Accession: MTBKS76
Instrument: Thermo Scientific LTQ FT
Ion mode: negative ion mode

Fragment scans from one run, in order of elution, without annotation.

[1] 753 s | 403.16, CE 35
#m/z интенсивность
142.96 6
148.97 18
160.99 68
161.94 6
179.01 100
180.12 15
220.86 5
221.88 6
222.91 8
241.04 7
334.92 6
356.82 12
357.96 4
385.17 31
386.05 4

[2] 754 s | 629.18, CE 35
#m/z интенсивность
286.90 5
333.08 4
393.02 6
448.88 4
467.33 4
495.05 4
509.16 6
513.00 48
514.03 100
515.14 20
581.63 4
582.61 5
611.01 22
612.25 5

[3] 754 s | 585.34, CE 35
#m/z интенсивность
235.13 9
349.34 4
367.14 100
368.20 13
409.19 28
410.22 6
421.15 9
448.36 3
502.56 4
516.79 6
537.68 7
538.88 10
539.74 6
540.83 4
566.00 3

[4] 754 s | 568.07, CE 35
#m/z интенсивность
206.89 14
218.97 3
304.09 16
324.10 3
346.07 4
347.82 100
348.97 4
483.82 6
484.80 4
500.41 8
501.08 5
521.07 11
521.98 14
522.90 7
550.77 5

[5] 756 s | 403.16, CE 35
#m/z интенсивность
143.08 4
149.10 15
161.05 53
162.12 8
179.00 100
180.14 9
220.99 4
222.00 5
222.97 15
241.01 4
335.00 6
356.87 5
365.60 4
385.15 26
386.03 5

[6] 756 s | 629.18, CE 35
#m/z интенсивность
286.99 3
377.10 3
393.03 5
467.00 4
470.10 4
509.39 4
513.08 34
514.09 100
515.10 23
561.14 4
581.49 3
582.54 3
583.78 8
610.30 3
610.99 24
612.07 4

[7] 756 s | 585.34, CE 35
#m/z интенсивность
235.11 8
349.06 7
367.14 100
368.13 16
409.10 23
410.15 6
421.12 4
500.24 4
515.74 6
516.64 7
518.81 3
537.73 13
538.84 9
539.79 5
566.69 4

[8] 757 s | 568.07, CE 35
#m/z интенсивность
206.98 18
304.10 16
323.01 4
325.00 3
347.79 100
348.78 5
402.93 3
482.88 4
483.98 5
484.84 4
498.72 4
500.91 15
508.76 4
510.76 5
520.22 5
521.08 14
521.75 13
522.61 16
548.99 4

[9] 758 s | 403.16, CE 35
#m/z интенсивность
143.03 9
149.13 18
161.05 67
162.10 8
179.04 100
180.04 10
220.87 5
222.85 14
334.93 7
356.89 8
357.91 3
385.10 28
386.15 7

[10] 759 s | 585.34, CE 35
#m/z интенсивность
215.16 5
235.09 5
349.20 4
367.13 100
368.20 19
409.12 21
410.25 4
421.11 5
499.98 4
501.84 3
516.36 5
537.84 5
539.02 8
539.76 8

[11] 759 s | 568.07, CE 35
#m/z интенсивность
207.00 16
218.97 9
304.16 17
347.81 100
348.83 8
416.13 3
483.89 4
484.72 7
487.01 3
498.80 4
500.71 11
508.82 5
520.76 14
521.78 25
522.75 7
524.40 4

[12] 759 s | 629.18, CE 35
#m/z интенсивность
286.96 4
333.09 6
393.18 3
467.27 3
470.12 3
495.11 5
513.08 43
514.09 100
515.20 22
560.73 5
567.62 4
581.53 4
582.43 5
583.32 6
609.02 4
611.11 30
612.19 5

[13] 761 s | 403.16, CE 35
#m/z интенсивность
142.96 6
148.96 17
161.01 65
161.98 5
179.04 100
180.06 15
220.93 6
221.81 5
222.98 9
241.09 4
334.92 5
356.87 8
358.96 3
384.03 3
385.08 36
386.17 9

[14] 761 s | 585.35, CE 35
#m/z интенсивность
215.22 6
235.05 8
241.12 3
349.15 9
363.02 4
367.13 100
368.26 22
409.25 29
410.35 6
421.08 6
431.96 3
516.80 8
517.62 3
537.91 15
538.86 13
539.78 10

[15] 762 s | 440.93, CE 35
#m/z интенсивность
160.96 13
163.00 4
218.77 100
219.80 18
220.82 81
221.88 5
241.07 6
286.77 8
287.82 3
288.96 12
356.76 10
371.21 4
371.98 9
372.88 19
393.79 5
394.94 11
396.04 4
397.89 3
403.20 12
404.12 8
405.15 6
422.89 4

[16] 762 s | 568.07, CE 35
#m/z интенсивность
207.00 13
218.67 5
304.14 22
322.76 3
324.07 3
347.32 13
347.95 100
482.77 4
484.11 3
498.76 4
500.95 9
520.66 12
521.89 17
522.87 8
549.15 5

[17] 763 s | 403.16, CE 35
#m/z интенсивность
142.98 5
149.13 16
161.03 60
162.06 6
179.00 100
180.13 13
220.92 3
221.89 4
222.97 11
334.92 3
356.76 5
385.11 24
386.12 5

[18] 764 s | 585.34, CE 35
#m/z интенсивность
215.13 4
235.18 11
240.87 4
349.31 7
367.11 100
368.10 20
409.15 19
410.21 4
421.22 5
495.84 3
516.64 4
526.73 4
537.72 13
538.84 11
539.71 9

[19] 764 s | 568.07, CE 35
#m/z интенсивность
207.00 15
304.09 16
324.88 5
347.85 100
416.61 4
484.61 4
501.04 4
520.78 5
521.87 16
522.97 7
549.08 4

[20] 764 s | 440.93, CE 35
#m/z интенсивность
160.96 9
162.96 6
218.85 100
219.96 18
220.92 67
221.96 5
241.06 5
277.02 3
286.76 10
288.94 18
354.69 4
356.83 4
372.80 20
373.92 10
393.87 9
394.79 9
395.74 5
396.82 4
403.04 14
404.10 8
405.17 4
421.88 3

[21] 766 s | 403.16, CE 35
#m/z интенсивность
143.05 7
149.10 16
161.01 54
162.00 5
179.08 100
180.14 12
221.93 5
222.95 8
241.07 4
334.01 4
334.92 3
356.86 7
357.74 6
358.87 3
385.06 25
386.07 7

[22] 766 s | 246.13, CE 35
#m/z интенсивность
113.92 10
130.08 3
131.95 84
132.97 4
172.05 3
178.84 6
182.03 23
183.00 3
200.03 100
201.08 15
228.08 3

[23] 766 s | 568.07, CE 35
#m/z интенсивность
207.14 18
304.01 15
324.14 3
324.80 3
347.83 100
348.81 4
386.86 3
432.93 3
484.73 5
498.61 11
500.45 10
510.26 3
520.85 9
521.66 17
522.87 9
549.40 3

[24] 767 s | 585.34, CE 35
#m/z интенсивность
235.04 6
241.10 18
343.08 8
349.02 4
363.93 3
367.19 100
368.25 24
409.26 12
410.16 3
421.17 3
465.03 3
500.95 4
501.90 5
516.79 6
537.79 6
538.74 16
539.81 15
541.18 5

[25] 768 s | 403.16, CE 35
#m/z интенсивность
143.08 8
149.03 18
161.01 71
162.05 6
179.00 100
179.98 11
221.01 3
221.94 4
223.00 12
240.95 6
334.94 5
356.98 11
358.12 3
358.98 4
366.06 3
385.10 25
386.01 7

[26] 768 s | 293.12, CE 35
#m/z интенсивность
88.92 21
100.92 38
112.84 100
119.00 40
125.09 5
131.01 48
142.95 16
156.91 6
160.96 8
162.93 14
164.90 5
191.02 8
218.79 22
224.03 8
224.97 7
226.11 5
245.94 38
246.98 32
247.96 12
248.95 9
275.14 70
276.16 8

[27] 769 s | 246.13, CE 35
#m/z интенсивность
113.91 8
130.07 4
132.07 62
133.08 4
178.97 6
182.13 18
200.12 100
201.11 11
228.03 4

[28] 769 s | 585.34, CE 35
#m/z интенсивность
180.98 5
215.05 3
235.12 7
241.00 51
341.07 6
343.07 16
344.07 5
349.19 4
367.18 100
368.12 15
409.22 27
410.23 8
421.09 5
421.99 4
448.41 3
499.53 5
516.84 8
526.85 4
537.74 10
538.89 13
539.82 15
541.01 4

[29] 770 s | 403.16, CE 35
#m/z интенсивность
143.03 5
149.11 21
161.06 54
162.11 6
179.00 100
180.12 15
220.98 3
222.94 9
241.16 4
335.09 5
356.91 8
385.15 35
386.18 4

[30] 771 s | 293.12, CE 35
#m/z интенсивность
88.88 29
100.85 49
112.86 100
118.94 33
120.06 4
131.05 84
143.01 16
149.03 4
161.05 6
162.94 14
164.75 5
178.83 6
190.98 7
219.00 10
222.80 7
223.86 7
232.84 5
245.83 32
246.83 15
248.91 7
275.17 75
276.16 12

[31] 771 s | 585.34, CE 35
#m/z интенсивность
181.12 10
216.95 3
235.16 10
240.93 77
241.86 6
342.94 22
343.92 4
349.15 13
367.09 100
368.15 27
409.09 24
410.21 6
421.31 6
502.03 4
502.73 3
516.75 7
517.87 5
537.99 11
538.87 10
539.80 12

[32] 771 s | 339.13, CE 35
#m/z интенсивность
187.87 8
209.02 6
219.02 16
220.94 9
229.64 3
233.06 4
241.01 9
254.43 6
259.20 3
270.88 6
271.94 3
280.80 100
281.63 8
282.84 57
292.97 91
293.81 18
294.82 11
295.90 10
315.05 3
320.95 5
322.82 5

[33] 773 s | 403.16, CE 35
#m/z интенсивность
143.07 7
149.02 19
161.04 74
162.06 7
179.03 100
180.16 16
220.97 3
221.84 5
222.83 8
241.13 5
334.17 3
356.84 11
385.12 31
386.11 4

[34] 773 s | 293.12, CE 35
#m/z интенсивность
89.05 32
101.03 47
112.96 100
118.97 53
131.06 65
132.10 6
143.08 11
161.13 9
162.92 12
191.02 4
218.78 7
222.92 3
223.81 10
225.02 4
234.77 4
236.82 4
245.91 19
246.86 12
248.05 5
249.21 9
275.11 85
276.11 16

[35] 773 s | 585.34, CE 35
#m/z интенсивность
181.04 7
235.11 13
240.89 69
241.94 6
343.05 32
349.29 8
367.20 100
368.12 25
409.10 23
421.11 9
500.58 5
516.84 5
517.63 3
537.88 11
538.80 13
539.76 7
541.92 3

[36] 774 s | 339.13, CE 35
#m/z интенсивность
178.08 5
218.83 11
220.81 5
232.85 4
241.00 9
254.85 6
256.11 4
269.78 3
270.75 10
272.06 6
280.84 100
281.89 6
282.87 46
291.95 5
293.00 66
293.93 16
294.99 12
320.77 6

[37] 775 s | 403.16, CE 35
#m/z интенсивность
143.07 7
149.12 19
161.07 53
162.11 6
179.01 100
180.08 11
220.99 5
221.95 4
222.88 11
241.16 4
335.03 3
355.89 4
356.94 10
357.98 4
385.19 29

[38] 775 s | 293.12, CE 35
#m/z интенсивность
88.79 27
100.96 43
112.89 100
118.90 43
130.92 83
142.98 15
156.98 5
160.99 7
162.93 16
164.07 5
164.92 6
219.02 25
223.86 13
224.89 5
225.87 9
245.86 28
246.86 24
247.93 5
249.06 5
250.43 11
275.11 91
276.16 13

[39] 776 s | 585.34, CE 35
#m/z интенсивность
181.00 9
235.17 12
241.03 63
241.99 4
242.92 3
343.11 25
344.11 4
349.19 8
364.91 3
367.17 100
368.29 23
409.19 24
410.15 7
421.56 6
500.55 3
515.64 4
516.69 6
517.81 4
537.75 7
538.84 9
539.82 7

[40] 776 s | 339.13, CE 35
#m/z интенсивность
163.07 4
176.91 3
218.92 12
220.88 6
233.08 4
241.03 13
254.93 4
269.83 3
271.01 9
280.79 100
281.76 5
282.87 52
292.14 8
293.08 41
294.05 8
294.95 7
295.96 10
319.99 8
320.98 3

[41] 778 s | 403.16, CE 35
#m/z интенсивность
143.04 8
149.00 17
161.05 57
162.12 7
179.01 100
180.07 9
221.91 4
222.89 8
241.12 3
334.96 3
357.00 10
358.07 3
385.08 29
386.16 4

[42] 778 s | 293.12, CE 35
#m/z интенсивность
88.94 20
101.00 36
112.93 100
118.89 36
130.98 65
143.01 11
148.96 8
160.96 6
161.92 6
163.01 22
164.87 8
191.20 6
218.92 32
223.81 14
224.95 6
245.89 54
246.94 22
247.96 6
248.94 6
249.94 6
275.09 67
276.15 10

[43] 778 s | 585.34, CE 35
#m/z интенсивность
181.08 3
235.06 13
241.06 30
343.09 8
349.13 9
367.19 100
368.20 14
409.20 19
421.06 6
515.58 5
516.74 9
517.82 4
537.71 10
538.80 10
539.70 8

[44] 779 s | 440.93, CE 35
#m/z интенсивность
160.90 11
162.22 3
162.99 4
218.95 100
219.96 21
220.92 71
221.87 5
241.18 6
286.87 13
288.87 15
354.67 4
356.95 6
372.08 8
372.86 19
373.80 6
394.10 8
394.85 8
395.71 10
396.63 6
403.07 10
404.25 9
420.92 3

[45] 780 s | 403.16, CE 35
#m/z интенсивность
143.06 6
149.00 17
161.06 60
161.81 4
179.01 100
180.14 13
221.92 3
222.92 13
334.70 6
356.98 4
358.09 5
385.24 24
386.25 4

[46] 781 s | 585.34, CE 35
#m/z интенсивность
235.20 5
240.94 12
349.22 7
367.23 100
368.13 22
409.07 20
410.06 3
421.12 4
499.93 4
500.89 4
515.42 5
516.44 4
517.52 3
528.93 3
537.81 12
538.81 12
539.66 8
540.94 4

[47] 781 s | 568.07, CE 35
#m/z интенсивность
207.00 25
304.10 24
322.71 4
323.86 5
347.18 9
347.92 100
416.01 4
484.29 7
484.89 8
499.64 7
500.78 9
508.78 5
519.88 5
521.24 22
522.05 11
522.88 6
548.64 4

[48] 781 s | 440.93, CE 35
#m/z интенсивность
160.98 14
162.88 5
218.84 100
219.93 16
220.96 80
222.03 6
241.05 6
286.87 18
288.90 14
354.63 4
355.89 5
356.91 9
370.82 5
372.02 6
372.86 18
373.83 5
393.74 9
394.83 11
396.74 8
403.02 18
404.07 9
421.15 5

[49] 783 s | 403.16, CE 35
#m/z интенсивность
142.98 5
149.01 14
161.06 67
162.09 7
179.04 100
180.18 9
221.88 3
222.82 9
241.14 4
334.93 4
356.83 5
385.16 29
386.12 6

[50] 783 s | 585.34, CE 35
#m/z интенсивность
235.16 8
240.97 9
349.00 8
367.12 100
368.08 16
409.11 19
410.06 7
421.24 3
500.52 5
516.96 3
518.29 4
537.78 8
539.11 13
540.00 8
540.92 4
565.92 3

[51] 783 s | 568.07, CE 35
#m/z интенсивность
206.94 13
219.05 3
304.00 17
347.78 100
348.91 3
416.57 5
482.41 4
484.81 4
498.65 7
500.77 7
520.65 9
521.71 22
522.82 8
524.93 3
548.52 4
550.60 4

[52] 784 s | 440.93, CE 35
#m/z интенсивность
160.91 8
162.90 11
218.87 100
219.89 20
220.88 88
221.89 4
240.97 8
286.91 13
287.83 6
288.91 16
356.85 6
371.56 9
372.73 21
373.62 10
393.81 8
394.83 15
395.72 7
396.64 4
403.22 17
404.19 14
405.06 4
421.13 6

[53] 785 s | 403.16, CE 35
#m/z интенсивность
143.09 6
148.99 17
160.98 58
161.95 7
179.00 100
180.13 9
221.90 3
222.99 8
334.12 4
334.95 4
356.86 5
385.00 24

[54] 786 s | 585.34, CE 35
#m/z интенсивность
215.12 7
235.02 8
241.06 6
341.07 3
349.26 6
367.12 100
368.21 20
409.16 15
410.20 4
421.13 6
516.75 6
517.99 9
538.69 13
539.76 8
541.19 3

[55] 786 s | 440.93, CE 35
#m/z интенсивность
160.83 10
162.76 11
218.97 100
220.76 100
221.74 4
286.89 15
288.95 15
354.82 4
356.82 10
371.97 9
372.78 24
393.85 7
394.85 19
396.07 6
396.84 5
403.13 16
404.40 8
405.25 3
421.11 5
422.14 4
423.06 4
424.01 4

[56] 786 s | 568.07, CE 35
#m/z интенсивность
206.95 17
218.91 5
304.06 13
324.85 3
347.82 100
348.91 5
416.68 3
483.27 5
484.86 3
487.55 4
498.59 6
500.62 5
520.65 5
521.64 12
523.45 3
548.89 4
550.08 3

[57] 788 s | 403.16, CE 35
#m/z интенсивность
143.04 6
148.95 13
161.00 61
162.04 5
179.03 100
180.04 11
197.04 3
221.11 3
221.99 4
222.94 11
241.05 3
318.89 3
335.00 4
356.99 4
357.96 3
360.03 4
385.03 30
386.04 6

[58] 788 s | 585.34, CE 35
#m/z интенсивность
235.11 7
349.14 4
367.21 100
368.29 16
409.10 17
410.04 4
421.14 4
500.86 3
515.78 4
537.71 7
539.01 11
539.90 9
540.92 5

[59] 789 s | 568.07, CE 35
#m/z интенсивность
206.98 19
304.03 25
322.78 3
344.02 3
347.81 100
348.94 4
480.95 4
482.94 6
484.64 5
499.50 4
500.79 11
520.89 9
521.80 16
522.82 5
548.95 3

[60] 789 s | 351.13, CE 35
#m/z интенсивность
189.02 100
190.08 9
208.19 3
208.98 10
282.02 12
283.05 3
291.09 4
291.88 6
292.83 55
293.79 9
294.91 11
305.92 17
306.96 4
314.00 4

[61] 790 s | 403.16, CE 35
#m/z интенсивность
143.07 6
149.12 15
161.06 57
162.09 9
179.02 100
180.10 11
220.97 4
222.95 6
241.17 5
334.92 4
356.86 5
385.07 27
386.17 5

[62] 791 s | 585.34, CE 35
#m/z интенсивность
215.05 5
216.91 5
235.02 11
349.18 7
367.10 100
368.08 17
409.19 26
410.26 5
421.17 4
515.82 6
516.84 7
518.07 4
518.85 5
537.81 13
538.78 11
539.84 6
540.81 3

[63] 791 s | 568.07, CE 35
#m/z интенсивность
207.11 17
304.08 18
347.81 100
348.75 5
416.07 3
484.74 3
498.87 3
500.82 9
508.84 4
520.75 10
521.80 11
522.75 4
